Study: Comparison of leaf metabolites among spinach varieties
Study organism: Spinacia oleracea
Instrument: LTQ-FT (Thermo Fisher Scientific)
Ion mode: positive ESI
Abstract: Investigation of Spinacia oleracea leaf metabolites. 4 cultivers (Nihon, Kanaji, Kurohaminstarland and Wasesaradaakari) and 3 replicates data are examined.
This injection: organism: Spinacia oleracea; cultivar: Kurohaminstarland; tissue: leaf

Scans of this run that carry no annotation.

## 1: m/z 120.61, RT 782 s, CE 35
55.15 7
57.51 8
59.46 6
72.35 6
74.31 32
77.34 13
85.03 4
85.93 6
92.11 34
93.30 49
94.32 5
99.65 100
100.31 31
102.28 52
104.34 7
108.63 55
109.25 31
111.27 79

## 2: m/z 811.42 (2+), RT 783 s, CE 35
666.14 11
666.96 6
680.18 57
680.91 11
722.75 14
736.73 100
737.49 32
788.32 19
788.92 6
793.19 8
794.05 7
995.42 5
1065.51 7
1066.47 9
1164.50 13
1165.56 18
1166.51 7
1222.54 10

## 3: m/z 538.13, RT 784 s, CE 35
231.13 9
306.09 14
317.11 8
333.99 100
409.02 63
520.10 11

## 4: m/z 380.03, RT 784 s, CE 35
311.90 100

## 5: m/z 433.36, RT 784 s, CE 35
150.25 17
199.28 28
205.27 10
227.19 18
229.11 11
271.14 21
286.40 21
314.14 10
325.87 11
382.50 17
385.06 15
389.10 100
398.97 20
400.98 11
406.80 11
410.67 15
415.13 30
423.85 16

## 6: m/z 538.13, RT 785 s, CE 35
231.14 8
306.09 17
317.13 6
334.01 100
409.04 70
520.13 13

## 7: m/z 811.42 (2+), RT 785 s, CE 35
666.44 14
679.95 25
680.65 50
722.73 15
736.70 100
737.47 26
788.26 15
788.95 4
793.55 11
801.96 4
995.54 4
1065.40 4
1066.44 7
1164.55 12
1165.53 16
1166.54 7
1221.61 5
1222.54 6

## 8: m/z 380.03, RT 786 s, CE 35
311.83 100

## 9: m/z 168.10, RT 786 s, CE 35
151.19 100

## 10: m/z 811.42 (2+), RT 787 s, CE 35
666.05 20
679.86 44
680.46 47
722.62 22
727.73 7
736.29 78
737.00 100
788.07 25
793.14 11
801.68 6
994.38 4
1065.47 12
1066.45 7
1164.52 25
1165.48 17
1166.49 5
1221.55 10
1222.51 7

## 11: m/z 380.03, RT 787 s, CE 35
311.91 100

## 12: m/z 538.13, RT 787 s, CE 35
231.19 9
306.12 13
317.16 6
333.98 100
409.02 63
520.21 11

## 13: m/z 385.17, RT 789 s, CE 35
168.00 12
173.20 10
213.35 19
252.93 38
254.25 28
264.49 15
270.14 35
288.39 16
297.11 15
298.20 46
312.20 12
320.33 10
338.96 22
346.87 23
362.93 13
367.16 58
367.93 15
375.82 100

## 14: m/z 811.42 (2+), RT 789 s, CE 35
666.21 17
666.95 5
680.32 67
722.95 16
727.92 8
736.76 100
737.46 27
788.45 22
793.21 3
793.94 9
995.35 4
1065.49 7
1066.48 8
1164.45 8
1165.44 19
1166.46 7
1221.59 4
1222.54 9

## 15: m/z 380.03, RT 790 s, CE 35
311.94 100

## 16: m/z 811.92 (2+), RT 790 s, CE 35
666.22 7
666.99 9
680.31 33
681.06 29
723.55 14
728.18 5
737.13 100
737.95 17
788.79 19
789.43 5
794.47 8
1066.45 5
1067.47 7
1164.55 6
1165.57 12
1166.55 11
1222.59 5
1223.56 7

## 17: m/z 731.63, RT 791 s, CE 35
229.15 59
558.86 37
586.27 31
638.42 34
643.20 30
661.47 56
666.30 60
688.79 91
690.67 61
693.12 88
693.80 100
699.29 70
708.50 36
709.65 90
712.81 35
717.06 29
718.00 54
719.72 50

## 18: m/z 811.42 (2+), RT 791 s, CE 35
666.41 14
679.80 10
680.44 57
722.77 13
723.55 8
728.01 5
736.75 100
737.44 29
788.46 23
793.54 8
995.43 5
1065.32 4
1066.39 9
1164.54 9
1165.50 17
1166.48 6
1222.54 10
1223.42 4

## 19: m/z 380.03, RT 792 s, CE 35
311.85 100

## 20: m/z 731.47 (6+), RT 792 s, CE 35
666.26 15
693.43 18
698.85 7
709.08 9
790.11 10
793.66 16
795.53 7
799.46 46
822.52 7
823.20 17
825.21 7
826.30 67
827.37 10
828.29 19
832.02 100
849.98 12
895.04 7
1118.30 7

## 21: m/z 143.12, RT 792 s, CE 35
97.26 5
102.23 4
115.16 4
121.98 8
122.71 5
125.21 100
130.90 3

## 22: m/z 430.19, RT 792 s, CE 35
173.18 21
182.24 21
185.14 10
215.07 68
232.83 100
249.91 10
250.76 67
262.70 11
280.19 25
280.95 26
294.34 13
295.08 18
393.52 27
394.18 32
394.79 55
411.89 33
412.49 43
413.15 12

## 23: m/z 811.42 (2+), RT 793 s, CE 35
666.18 14
666.86 4
680.24 45
680.94 12
722.94 14
728.48 4
736.91 100
737.88 5
788.45 19
793.58 8
995.42 3
1065.32 3
1066.39 8
1164.51 7
1165.50 14
1166.61 5
1221.57 3
1222.56 7

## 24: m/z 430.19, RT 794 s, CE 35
173.22 12
182.16 11
185.17 11
215.02 69
232.28 27
233.03 100
250.76 74
258.54 22
262.79 10
280.15 14
280.89 32
294.99 27
393.01 9
393.97 44
394.69 71
411.37 8
412.38 71
420.87 13

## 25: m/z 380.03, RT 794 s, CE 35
311.88 100

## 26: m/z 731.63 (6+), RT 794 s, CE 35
693.12 12
709.72 8
790.32 11
793.61 12
794.38 7
795.81 18
799.29 53
822.80 16
826.44 49
828.27 19
832.02 100
837.43 7
838.42 6
839.21 8
895.20 8
943.43 6
950.82 12
998.28 8

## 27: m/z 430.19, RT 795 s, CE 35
173.21 13
185.14 9
215.08 66
232.84 100
245.14 6
249.37 6
250.02 12
250.85 56
258.77 10
262.84 9
280.09 19
280.92 23
294.94 26
393.79 41
394.64 70
411.92 9
412.52 36
420.39 7

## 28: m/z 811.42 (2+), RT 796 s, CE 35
666.23 11
666.95 7
680.36 51
681.41 4
722.76 11
723.45 5
728.00 4
736.91 100
737.91 4
788.44 18
793.63 7
995.46 3
1065.48 4
1066.41 5
1164.50 8
1165.46 16
1166.54 6
1222.52 8

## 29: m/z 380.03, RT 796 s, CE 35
311.95 100

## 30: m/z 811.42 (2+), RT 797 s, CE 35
666.23 16
667.24 3
680.29 55
722.99 12
728.10 5
736.31 16
737.02 100
788.43 16
789.46 3
793.64 9
995.37 4
1065.44 4
1066.47 7
1067.47 3
1164.53 9
1165.53 17
1166.56 3
1222.55 5
